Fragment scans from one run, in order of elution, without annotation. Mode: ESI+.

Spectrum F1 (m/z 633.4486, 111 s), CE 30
strong (>30%): 59.0614 91.5537 92.5783 121.4512 563.9031

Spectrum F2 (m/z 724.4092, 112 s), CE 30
strong (>30%): 88.1128

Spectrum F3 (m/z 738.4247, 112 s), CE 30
strong (>30%): 102.1283
weak (<5%): 60.0818

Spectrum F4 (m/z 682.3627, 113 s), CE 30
strong (>30%): 53.9742 67.0428 241.1476 465.9870 574.9851 581.2388

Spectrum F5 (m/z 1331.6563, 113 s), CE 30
strong (>30%): 128.1475 139.9709 399.7685 562.9998 1058.8217

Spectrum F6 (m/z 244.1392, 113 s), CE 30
strong (>30%): 119.0193 137.0294 142.0348 161.0661 179.0767
medium (5-30%): 101.0091 115.9403 160.0457 213.8879

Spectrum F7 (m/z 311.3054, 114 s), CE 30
strong (>30%): 251.0462 311.3059
medium (5-30%): 66.8801 185.2312 199.8272 229.2290

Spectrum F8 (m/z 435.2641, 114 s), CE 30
strong (>30%): 59.0615
medium (5-30%): 56.3101 76.0639 76.0884 76.5260 115.3656 129.5361 139.2319 252.5452

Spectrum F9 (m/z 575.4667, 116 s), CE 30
strong (>30%): 91.5496 91.5558
medium (5-30%): 53.8369 54.7263 55.0058 69.5140 90.4505 101.6405 104.3239 129.5320 258.5057 311.4600 312.5112

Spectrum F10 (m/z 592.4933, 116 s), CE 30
strong (>30%): 91.5518
medium (5-30%): 63.1938 63.8657 84.3175 89.9126 104.6824 104.7905 149.5173 179.2629 222.2325 394.4556

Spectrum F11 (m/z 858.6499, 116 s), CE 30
strong (>30%): 69.0707 84.9375 89.0603 220.9007 555.4533 570.3290 651.8510
medium (5-30%): 129.0699

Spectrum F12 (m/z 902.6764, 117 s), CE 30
strong (>30%): 89.0606 103.9424 277.1983 897.3963 900.4510

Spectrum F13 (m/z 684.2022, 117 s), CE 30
strong (>30%): 57.0396 91.0584 162.1245 183.8429 209.2298 390.4741

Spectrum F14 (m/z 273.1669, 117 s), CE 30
strong (>30%): 273.1668
medium (5-30%): 91.5521 153.8229
weak (<5%): 51.4127 61.6176

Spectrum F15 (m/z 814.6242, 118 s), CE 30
strong (>30%): 89.0605 184.0730
medium (5-30%): 247.7268 327.0754 632.1292 707.1837 748.5559 782.3041

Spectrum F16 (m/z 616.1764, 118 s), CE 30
strong (>30%): 557.1642 616.1774
medium (5-30%): 301.1208 448.7607

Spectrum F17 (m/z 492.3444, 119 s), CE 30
strong (>30%): 88.1128 102.1284 133.0278 320.3312 353.3984 396.6953 455.1096

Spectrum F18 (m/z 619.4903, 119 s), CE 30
strong (>30%): 80.0214 339.2509 348.7473 438.1701 619.4858

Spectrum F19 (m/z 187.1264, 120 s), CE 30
strong (>30%): 88.0223 104.9929 187.1262
medium (5-30%): 83.0862

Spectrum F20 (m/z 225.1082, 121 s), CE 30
strong (>30%): 101.0087 119.0190 142.0350 160.0456 161.0662 179.0766
medium (5-30%): 100.1120 110.9185

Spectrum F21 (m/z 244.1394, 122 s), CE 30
strong (>30%): 119.0194 137.0295 142.0351 161.0660 179.0767
medium (5-30%): 100.8736 101.0092 147.0813 160.0454 161.0294

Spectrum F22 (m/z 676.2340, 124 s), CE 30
strong (>30%): 557.1637 616.1766
weak (<5%): 59.9362 169.1984 201.2100 293.2600 376.4337 395.1875

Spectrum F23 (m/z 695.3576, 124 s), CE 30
strong (>30%): 59.0614
medium (5-30%): 63.8899 137.8924 350.4334

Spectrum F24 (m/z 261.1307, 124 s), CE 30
strong (>30%): 261.1313
medium (5-30%): 54.9753 114.0918 117.9268 159.0503

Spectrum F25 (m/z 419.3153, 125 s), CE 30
strong (>30%): 57.0708 59.0614 71.0864 85.1019 90.9319 149.0233

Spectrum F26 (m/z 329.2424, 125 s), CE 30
strong (>30%): 98.9847 329.2410
medium (5-30%): 93.0952 174.9921 233.8936 249.1164

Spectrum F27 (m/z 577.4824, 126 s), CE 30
strong (>30%): 137.0544 184.9645 192.2209 240.1316 255.9601 363.6627 389.7577 494.9335

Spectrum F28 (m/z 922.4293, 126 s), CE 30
strong (>30%): 405.4832 441.5189 469.4467 576.8784 656.1700 882.9542 895.7529

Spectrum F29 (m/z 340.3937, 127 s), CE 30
strong (>30%): 340.3941
medium (5-30%): 93.0719 162.1855 226.8054

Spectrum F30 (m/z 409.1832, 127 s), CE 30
strong (>30%): 116.0533 172.1159
medium (5-30%): 57.0707 204.0880

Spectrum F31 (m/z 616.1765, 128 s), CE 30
strong (>30%): 557.1635 616.1763
medium (5-30%): 117.0351 211.9402 232.8324 547.7340

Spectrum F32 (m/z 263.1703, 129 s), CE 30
strong (>30%): 119.0192 161.0660 179.0766
medium (5-30%): 100.8811 101.0089 137.0297

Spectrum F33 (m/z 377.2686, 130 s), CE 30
strong (>30%): 57.0710 71.0863 149.0234
medium (5-30%): 64.0207 217.1578 260.0318

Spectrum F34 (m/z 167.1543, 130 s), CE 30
strong (>30%): 167.1544
medium (5-30%): 149.0232
weak (<5%): 65.9170

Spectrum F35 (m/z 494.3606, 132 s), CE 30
strong (>30%): 322.3469 340.3564
medium (5-30%): 87.9387 164.1696 275.1434 302.1459 476.3525

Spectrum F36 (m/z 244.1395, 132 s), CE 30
strong (>30%): 119.0194 137.0296 142.0352 161.0663 179.0762
medium (5-30%): 74.0249 74.9795 86.0003 101.0090 107.1279 160.0456

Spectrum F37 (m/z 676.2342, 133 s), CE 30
strong (>30%): 557.1623 616.1765
weak (<5%): 314.2643 465.5099 606.7974

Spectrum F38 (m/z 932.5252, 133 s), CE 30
strong (>30%): 575.5027
medium (5-30%): 95.0860 106.8813 547.2219 900.4830

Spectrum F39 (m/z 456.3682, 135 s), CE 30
strong (>30%): 74.8670 78.1348 79.2635 88.1128 91.5518 112.2755 368.6893 415.2787

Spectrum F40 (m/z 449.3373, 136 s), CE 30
strong (>30%): 59.0614

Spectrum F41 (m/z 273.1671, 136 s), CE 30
strong (>30%): 273.1669
medium (5-30%): 108.9160 133.0541 218.9747

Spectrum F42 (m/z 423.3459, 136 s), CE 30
strong (>30%): 114.9146 168.0008 171.0492 227.9703 331.7551 391.0369 423.3447

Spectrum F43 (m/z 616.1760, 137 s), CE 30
strong (>30%): 557.1637 616.1760
medium (5-30%): 350.4240 513.4229

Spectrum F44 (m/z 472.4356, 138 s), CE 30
strong (>30%): 102.1283
medium (5-30%): 88.1129 91.5504 91.5554
weak (<5%): 57.0468

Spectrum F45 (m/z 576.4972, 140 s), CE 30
strong (>30%): 68.9281 72.9661 79.0730 81.0708 95.0859 102.9798

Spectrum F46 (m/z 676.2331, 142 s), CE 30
strong (>30%): 184.0731 557.1623 616.1761
medium (5-30%): 132.0419 150.8394 185.0763 186.0786 246.7758 274.2070 388.9482 496.0023 547.8295 656.4968
weak (<5%): 53.9641

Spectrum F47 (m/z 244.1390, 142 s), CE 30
strong (>30%): 119.0192 137.0298 142.0344 161.0658 179.0762
medium (5-30%): 98.0444 101.0089 135.9493 143.0561 160.0458

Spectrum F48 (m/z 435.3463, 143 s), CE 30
strong (>30%): 59.0613 153.0544 267.1203 315.1040 352.6541 372.8400 394.2974

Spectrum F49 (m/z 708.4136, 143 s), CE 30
strong (>30%): 88.1128

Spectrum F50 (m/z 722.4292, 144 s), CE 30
strong (>30%): 102.1282
weak (<5%): 60.0818

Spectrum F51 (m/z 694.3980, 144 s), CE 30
strong (>30%): 74.0973
weak (<5%): 621.3066

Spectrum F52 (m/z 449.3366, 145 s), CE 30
strong (>30%): 59.0614
medium (5-30%): 91.5538
weak (<5%): 50.2001 51.6666 61.9583 81.1208 91.3273 113.4933

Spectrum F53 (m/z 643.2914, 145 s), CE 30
strong (>30%): 391.4392 448.8050 562.9645 643.2834
medium (5-30%): 50.9305 60.0503 60.9669 386.6535

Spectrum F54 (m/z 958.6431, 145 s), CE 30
strong (>30%): 92.8807 108.8457 143.0996 169.1422 201.9235 231.9845 388.0558 594.8266 621.3092 687.0908 753.4449 928.4808

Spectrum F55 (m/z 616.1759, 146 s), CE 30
strong (>30%): 557.1620 616.1761
medium (5-30%): 120.1045 136.0307

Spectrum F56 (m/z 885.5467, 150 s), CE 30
strong (>30%): 67.0550 83.0861 91.0552 93.0705 95.0862 105.0707 184.0730 339.2902 625.5148
medium (5-30%): 77.8752 218.8005 243.2663

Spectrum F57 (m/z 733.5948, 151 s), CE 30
strong (>30%): 184.0734
medium (5-30%): 86.0971
weak (<5%): 125.0004

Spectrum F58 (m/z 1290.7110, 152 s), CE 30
strong (>30%): 616.1768
medium (5-30%): 557.1627 616.0781 799.2381
weak (<5%): 104.9689 137.8291 355.1863 369.0133 393.3364 561.1732 768.7761 1055.0347 1122.6865 1165.5760 1192.4218

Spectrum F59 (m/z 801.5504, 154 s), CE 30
strong (>30%): 219.1743
weak (<5%): 184.0733

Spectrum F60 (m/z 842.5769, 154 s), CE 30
strong (>30%): 59.0614

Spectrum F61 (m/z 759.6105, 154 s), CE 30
strong (>30%): 184.0733
medium (5-30%): 605.5458
weak (<5%): 69.8795 136.1726 142.1838 265.2340 397.3979 533.3629

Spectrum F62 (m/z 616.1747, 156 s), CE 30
strong (>30%): 557.1626 616.1786
medium (5-30%): 130.8370 603.1252

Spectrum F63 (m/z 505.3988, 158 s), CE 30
strong (>30%): 59.0614
weak (<5%): 106.9288 307.1007 331.0733

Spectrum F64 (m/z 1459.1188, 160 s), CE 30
strong (>30%): 184.0733
weak (<5%): 125.0001 756.5486

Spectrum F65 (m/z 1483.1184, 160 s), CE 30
strong (>30%): 184.0733
weak (<5%): 125.0004

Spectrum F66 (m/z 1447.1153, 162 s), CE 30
strong (>30%): 184.0733
weak (<5%): 124.9997 198.0881 233.1073 418.9104 423.8792 553.6667 596.3364 607.6390 631.3530 734.3948 744.5504

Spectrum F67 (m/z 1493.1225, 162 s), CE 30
strong (>30%): 184.0733
weak (<5%): 125.0001

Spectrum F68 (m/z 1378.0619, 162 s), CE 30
strong (>30%): 184.0734
medium (5-30%): 99.8722 102.9420 242.8158 245.2065 267.8623 284.2012 792.8238 946.2008

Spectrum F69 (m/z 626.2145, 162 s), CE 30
strong (>30%): 52.0694 69.9361 73.0471 91.0581 135.9319 254.2053 291.9783 299.0602 355.0709

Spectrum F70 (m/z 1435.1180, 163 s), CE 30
strong (>30%): 184.0733
medium (5-30%): 185.0760
weak (<5%): 124.9999 1285.1482

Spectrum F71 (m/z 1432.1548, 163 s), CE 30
strong (>30%): 184.0732
weak (<5%): 124.8908 124.9996 295.1812 491.1689 804.8612

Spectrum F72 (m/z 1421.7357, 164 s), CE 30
strong (>30%): 184.0732 352.3118 385.8606 616.1759 1199.0858 1249.8593

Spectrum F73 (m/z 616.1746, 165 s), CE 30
strong (>30%): 144.8143 455.9668 557.1581 616.1743

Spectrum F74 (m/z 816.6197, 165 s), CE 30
strong (>30%): 184.0733
medium (5-30%): 86.0972
weak (<5%): 631.5641 758.5640

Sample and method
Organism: Homo sapiens
Mass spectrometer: Thermo Q Exactive Orbitrap
Extract: methanol
Clinical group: healthy control
Method: reversed-phase C18, positive mode
Material: whole blood
Run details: chromatography: Reversed phase; Phenomenex Kinetex C18 (30 x 2.1mm,1.7um); sample source: Whole blood
Title: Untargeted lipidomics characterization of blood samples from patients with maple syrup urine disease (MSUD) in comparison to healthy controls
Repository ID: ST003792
